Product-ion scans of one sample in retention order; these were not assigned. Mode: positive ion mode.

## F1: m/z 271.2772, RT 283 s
240.230 999
271.275 850
254.242 163
203.015 100
243.087 85
241.235 84
196.986 67
159.113 60
228.066 53

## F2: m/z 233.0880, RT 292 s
86.099 999
115.085 640
147.084 630
153.065 576
157.060 554
208.080 510
192.994 445

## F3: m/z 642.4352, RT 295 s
316.282 999
280.263 668
317.287 407
298.273 236
281.265 160
250.255 143
345.206 63
463.253 50
248.236 49
411.133 49
640.311 48
274.072 46
279.242 46
149.097 45
504.308 45
597.376 45
623.246 45
327.209 44
278.249 42
426.219 42
111.117 41
207.132 41

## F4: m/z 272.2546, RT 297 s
272.255 999
254.245 547
176.975 75
255.244 75
186.055 56
257.161 47

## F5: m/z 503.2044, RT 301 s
503.207 999
293.117 331
265.119 169
485.193 141
235.072 136
167.073 112
486.188 108
191.073 97
501.249 89
501.285 86
294.120 85
165.058 81
473.203 80
179.147 76
267.152 76
309.113 76
156.067 74
179.066 74
356.099 73
292.131 71
234.062 69
446.305 67

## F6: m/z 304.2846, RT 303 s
304.281 999
268.264 313
286.268 273
256.262 104
107.044 96
233.035 94
269.268 89
230.066 68
263.090 66
184.206 26

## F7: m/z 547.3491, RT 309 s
529.333 999
189.110 822
387.236 681
369.232 645
359.255 590
387.143 513
530.340 408
431.268 400
464.043 350
227.122 340
329.218 327
107.085 318
249.114 304
445.296 300
521.285 300
255.075 295
125.092 281
167.070 263
347.192 263
97.062 254
163.004 254
171.106 254

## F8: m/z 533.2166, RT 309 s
533.217 999
531.288 187
209.080 163
189.051 153
515.218 139
165.051 133
324.146 121
223.114 108
465.263 103
295.134 99
349.194 99
133.021 90
252.116 88
323.140 84
337.139 82
503.210 82
225.144 81
219.063 79
495.691 78
153.062 75
227.102 75
235.114 75

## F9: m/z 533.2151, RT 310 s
533.218 999
295.137 198
179.068 177
215.103 130
503.209 117
247.077 105
267.179 83
369.166 83
191.066 81
131.053 79
191.082 78
190.020 77
337.151 77
173.050 74
335.190 74
501.325 74
515.211 74
114.091 73
184.073 73
195.036 73
113.054 72
531.386 72

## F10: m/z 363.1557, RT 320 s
363.153 999
239.131 130
257.141 87
95.082 81
133.096 72
191.162 71
153.127 67
345.220 64
335.144 59
223.164 58
277.111 56
307.188 50
228.165 42
197.098 41
347.116 37
314.700 25
361.163 24
192.078 23

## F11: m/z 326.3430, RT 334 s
213.123 999
123.046 927
133.101 602
307.190 554
212.005 542
293.212 506
266.098 481
309.243 481
285.279 469
207.134 457
142.089 445

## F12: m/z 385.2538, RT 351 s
385.255 999
327.075 63
120.981 50
119.045 45
183.099 45
337.207 45
155.069 41
369.277 34
255.199 31
240.233 30
351.215 27
383.268 27
343.196 26
328.084 22
259.015 18
239.175 18
289.124 16
344.258 13

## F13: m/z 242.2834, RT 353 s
242.280 999
197.183 143
216.126 125
172.842 62

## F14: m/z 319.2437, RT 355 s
227.200 999
257.211 524
228.201 343
301.239 314
220.023 196
191.017 187
107.070 176
229.192 155
317.056 153
183.169 135
274.138 135
234.089 118
301.208 115
226.251 101
134.114 86
305.017 63
315.702 60

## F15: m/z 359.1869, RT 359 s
148.990 999
300.170 160
243.105 156
247.239 143
269.248 143
357.253 140
162.099 133

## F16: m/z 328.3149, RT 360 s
310.308 999
311.316 147
280.300 85
292.302 76
163.156 51
95.089 46

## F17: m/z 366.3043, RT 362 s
366.300 999
106.086 711
327.207 274
364.290 168
345.214 161
305.170 146
166.102 142
236.175 139
91.052 128
169.088 125
95.088 123
145.105 120
348.282 116
222.977 113
105.068 104
89.084 102
199.042 99
143.064 87
301.247 85
344.977 85
305.246 83
199.101 76

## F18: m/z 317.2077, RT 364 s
254.245 999
317.203 869
255.251 204
151.103 104
298.275 53

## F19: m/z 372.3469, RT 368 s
283.262 999
372.352 587
284.264 280
370.340 157
177.109 94
310.305 82
149.126 72
245.213 72
309.277 70
209.182 62
315.112 62
287.186 59
370.418 59
233.223 57
341.147 57
346.123 56
271.194 50
249.074 47

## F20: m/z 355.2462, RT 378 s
355.248 999
331.308 266
147.082 139
153.099 129
353.357 97
177.131 94
332.309 90
131.088 89
265.148 89
88.041 86
271.144 84
353.168 82
313.296 80
230.143 69
315.189 69
289.256 59
270.073 57
154.118 56
294.254 56
260.168 54
225.196 46
337.224 34

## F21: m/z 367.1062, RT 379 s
367.102 999
365.246 225
220.105 198
115.975 195
234.072 162
269.139 159
317.206 151
201.127 140
313.249 123
193.110 112
365.205 104
349.284 102
125.093 99
349.189 91
250.160 55
361.864 30

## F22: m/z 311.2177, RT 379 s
311.216 999
253.114 165
109.102 129
265.139 117
253.189 81
281.121 81
255.126 65
309.219 56
110.025 36

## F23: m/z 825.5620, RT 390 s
825.552 999
694.006 88
649.513 75
180.108 73
177.108 61
791.463 56
822.624 50
135.122 47
200.145 47
281.175 47
245.222 46
299.197 46
715.704 43
263.152 42
482.158 42
605.348 41
721.399 41
823.546 40
221.138 38
333.166 37
609.344 37
774.329 36

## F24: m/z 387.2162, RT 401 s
385.293 999
148.986 361
387.215 290
246.136 69
241.215 65
149.993 52
221.139 49
261.821 49
287.092 48
282.241 43
266.042 41

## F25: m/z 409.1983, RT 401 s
409.196 999
316.296 250
107.073 165
166.162 126
224.239 118
181.086 112
327.278 104
258.042 102
186.075 98
286.002 98
109.101 87
155.082 85
241.242 79
325.266 75
173.119 67
283.167 55
357.235 55
407.279 47
371.137 39

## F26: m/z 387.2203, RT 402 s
148.988 999
385.290 937
327.269 135
125.134 118
149.095 107
249.221 88
213.109 75
233.193 71
253.138 71
169.177 43
198.035 43
351.799 43

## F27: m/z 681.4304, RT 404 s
681.436 999
283.264 318
184.069 250
284.272 115
133.084 97
679.445 79
371.251 61
311.306 46
486.334 46
494.349 45
173.061 42
426.212 40
188.101 39
365.197 38
171.098 38
277.220 38
159.104 37
370.247 37
393.213 37
355.197 36
493.329 36
324.234 35

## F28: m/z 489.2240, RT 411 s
105.070 999
487.362 714
249.113 204
489.221 202
119.052 149
111.046 112
247.090 88
471.250 86
273.251 84
315.218 77
428.283 74
487.302 74
93.073 70
217.083 70
103.053 67
250.121 66
98.042 64
339.117 64
383.145 60
209.128 58
191.179 57
257.097 57

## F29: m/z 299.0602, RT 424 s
256.254 999
285.028 836
281.044 815
283.027 803
267.004 760
247.055 716
281.251 630
286.027 619
279.116 575
295.195 554
267.997 543
241.821 532
269.005 478
284.028 478
284.269 467
297.236 456
283.196 424
258.261 348
239.233 304
263.265 293
256.227 174

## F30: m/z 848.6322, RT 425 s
848.634 999
808.007 482
133.087 269
283.260 209
134.092 175
353.268 174
311.308 169
177.109 140
339.940 130
831.591 124
184.078 110
810.025 110
790.561 105
459.329 104
809.017 98
353.213 95
368.396 93
676.440 93
635.971 89
676.988 89
223.075 88
383.286 88

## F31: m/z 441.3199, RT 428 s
441.317 999
361.328 154
425.347 102
151.096 78
107.092 71
138.090 63
250.155 52
240.190 49
163.091 44
439.351 42
127.077 39
257.193 38
101.057 37
193.087 36
227.122 36
326.199 35
366.336 33
188.128 33
253.191 31
412.367 25
399.160 20
279.130 20

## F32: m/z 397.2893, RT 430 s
397.295 999
395.372 185
195.067 122
123.086 109
363.325 104
395.297 93
163.154 88
265.089 79
157.083 76
378.322 56
395.324 55

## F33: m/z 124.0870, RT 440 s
124.087 999
124.036 165
123.093 97

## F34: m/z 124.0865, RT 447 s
124.086 999
124.044 176

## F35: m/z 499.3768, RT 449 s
499.372 999
191.179 830
189.164 668
497.356 421
201.159 303
210.118 293
249.182 284
199.152 250
440.352 240
397.329 228
439.350 215
241.176 209
329.194 203
123.087 200
169.093 200
482.264 197
195.065 187
269.180 178
282.764 172
207.134 169
480.339 162
217.197 159

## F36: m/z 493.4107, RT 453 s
133.086 999
283.172 943
177.109 425
299.293 270
211.239 249
284.170 227
221.130 157
179.112 130
299.108 125
341.211 123
167.181 115
89.063 110
151.046 100
85.101 98
288.143 96
239.154 94
437.227 87
331.245 85
255.271 79
351.169 79
405.350 79
95.079 72

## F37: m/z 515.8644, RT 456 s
177.112 999
507.861 451
89.061 366
421.242 322
377.215 319
481.339 248
133.082 232
498.325 229
513.357 213
313.317 206
481.255 198
441.359 192
111.073 190
457.307 184
333.188 182
422.256 182
245.144 179
277.161 179
155.168 177
507.359 177
276.155 174
435.217 174

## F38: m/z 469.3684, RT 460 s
172.124 999
109.101 979
467.351 841
124.117 762
387.227 752
309.161 722
409.336 722
189.161 653
259.207 653
333.262 653
97.059 633
301.203 633
117.094 604
313.309 604
137.133 594
95.086 564
151.104 544
319.224 524
321.166 524
211.144 505
449.367 505
467.316 505

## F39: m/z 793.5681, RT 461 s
793.566 999
184.072 41
789.620 40
171.137 27
790.623 25
791.509 23
790.532 21
539.438 18
245.068 15
100.121 15
375.190 15
359.267 14
433.299 14
381.312 14
791.606 13
433.323 13
773.608 13
177.108 12
225.146 12
477.342 12
537.331 12
443.290 12

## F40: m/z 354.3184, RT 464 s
354.316 999
331.305 905
313.289 235
332.300 171
113.079 117
125.131 117
333.314 101
350.312 96
349.308 81
117.072 76
213.111 62
314.287 60
338.681 57
147.082 55
329.307 55
131.092 53
165.094 48
107.048 46
149.096 40
97.044 38
313.328 38
352.253 37

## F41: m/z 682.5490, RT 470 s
682.546 999
177.114 195
665.507 174
679.447 96
665.542 95
133.105 94
99.084 86
181.078 86
666.534 82
133.080 81
280.126 77
111.127 72
619.408 68
241.117 64
193.079 61
309.280 61
168.034 59
415.266 59
311.295 58
312.262 58
195.101 55
283.198 55

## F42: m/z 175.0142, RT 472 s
175.013 999
101.044 179
161.095 163

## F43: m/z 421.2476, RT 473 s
421.247 999
309.122 380
196.995 216
195.122 140
419.376 67
133.085 53
231.222 52
214.997 48
353.225 47
171.131 45
245.149 40
319.205 39
405.389 39
198.994 37
310.134 33
331.175 32
225.263 31
85.069 31
327.073 31
311.123 28
149.016 27
243.202 27

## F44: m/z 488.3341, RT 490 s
488.333 999
481.263 384
133.083 331
177.111 316
477.844 197
351.203 156
89.058 155
486.345 155
299.175 115
377.213 99
161.116 93
181.083 85
134.088 84
331.176 84
352.205 82
166.092 81
438.233 81
267.191 79
375.201 78
191.105 77
235.133 77
333.190 75

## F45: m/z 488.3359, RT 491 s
133.084 999
402.805 376
377.222 335
177.107 312
89.057 242
297.341 236
151.094 224
262.134 207
486.348 207
362.720 198
482.265 195
233.125 184
254.293 178
483.271 178
221.137 172
239.144 163
253.288 160
314.239 160
99.082 154
240.159 154
169.077 151
205.082 151

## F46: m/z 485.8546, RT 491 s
483.371 999
177.113 905
211.133 784
133.085 685
351.198 654
377.207 609
193.121 578
477.335 457
223.142 448
125.101 390
254.138 367
281.140 345
425.366 336
186.085 331
341.319 309
337.182 305
127.145 291
188.097 291
449.360 278
239.144 269
187.152 264
431.358 264

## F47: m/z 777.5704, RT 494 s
777.569 999
413.263 20
773.629 20
693.998 14
385.186 12
166.095 11
371.315 11
385.221 10
397.246 10
521.436 10
774.617 10
220.186 9
387.210 9
175.149 9
233.179 8
317.959 8
736.031 8
89.064 8
273.182 8
757.598 8
133.087 8
521.323 7

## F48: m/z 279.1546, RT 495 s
149.023 999
167.033 401
218.111 203
222.209 183
243.119 153
118.071 148
277.177 148
150.029 120
233.115 120
279.152 120
236.925 50

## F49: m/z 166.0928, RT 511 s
124.089 999
148.090 275

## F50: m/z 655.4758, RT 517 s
655.476 999
603.540 33
411.360 28
175.134 24
181.085 22
124.085 19
233.173 16
531.414 16
297.225 16
299.269 16
144.074 16
166.104 15
163.110 15
347.211 15
125.086 15
177.090 15
238.174 15
211.167 14
335.330 14
640.557 14
653.436 14
401.174 13

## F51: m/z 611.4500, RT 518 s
611.448 999
441.294 55
442.302 39
171.133 36
608.518 30
328.234 29
244.093 28
173.111 28
476.306 26
503.322 26
193.079 24
369.287 24
269.217 24
609.314 24
125.132 23
308.307 23
315.154 23
412.359 23
609.509 23
471.252 22
191.090 21
424.356 21

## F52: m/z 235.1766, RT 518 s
235.180 999
86.097 206
165.034 105
175.100 71
131.834 31

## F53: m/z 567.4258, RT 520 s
567.424 999
441.296 54
280.268 42
565.450 38
112.083 30
277.251 23
328.281 21
310.338 20
327.339 20
149.085 19
507.437 18
293.210 18
441.343 17
172.142 17
447.252 17
165.086 16
565.553 16
407.361 16
111.082 15
565.364 15
157.092 15
255.227 15

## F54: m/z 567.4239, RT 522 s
567.421 999
310.308 55
311.305 41
565.564 34
252.240 29
148.088 28
207.061 28
135.116 26
267.253 26
176.121 25
565.448 22
199.167 22
175.127 21
375.233 21
264.266 21
300.289 21
219.135 20
522.519 20
315.223 19
200.898 19
534.480 17
277.175 16

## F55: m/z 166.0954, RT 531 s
166.097 999
124.086 148
125.068 54
151.010 21
107.059 20
98.947 7

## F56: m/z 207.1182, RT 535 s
165.112 999
207.120 834
166.115 270
148.076 228
149.070 189

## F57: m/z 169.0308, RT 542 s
169.028 999
127.010 326

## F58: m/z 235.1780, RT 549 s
235.178 999
86.099 192
175.076 41
178.094 31
159.115 23
188.095 22

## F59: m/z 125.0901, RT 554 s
125.087 999
107.068 40
84.047 34

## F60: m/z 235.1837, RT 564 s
235.180 999
86.100 161

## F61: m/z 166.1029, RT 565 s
124.086 999
149.087 113
80.949 109
151.013 100
127.085 98
149.069 94
125.090 55

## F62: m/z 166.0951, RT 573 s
166.096 999
124.088 359
148.085 88
125.086 64
84.048 59
85.041 56
123.087 39
124.049 30

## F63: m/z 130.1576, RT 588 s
130.159 999
86.100 36

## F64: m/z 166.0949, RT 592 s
166.097 999
124.085 174
148.087 83
125.067 43
140.975 21
125.086 18

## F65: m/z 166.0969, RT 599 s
166.097 999
125.085 103
124.085 82
148.090 30

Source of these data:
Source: Homo sapiens
Mass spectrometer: maXis
Preparation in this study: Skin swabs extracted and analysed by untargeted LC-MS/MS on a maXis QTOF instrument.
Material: skin swab
Clinical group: psoriasis
Dataset: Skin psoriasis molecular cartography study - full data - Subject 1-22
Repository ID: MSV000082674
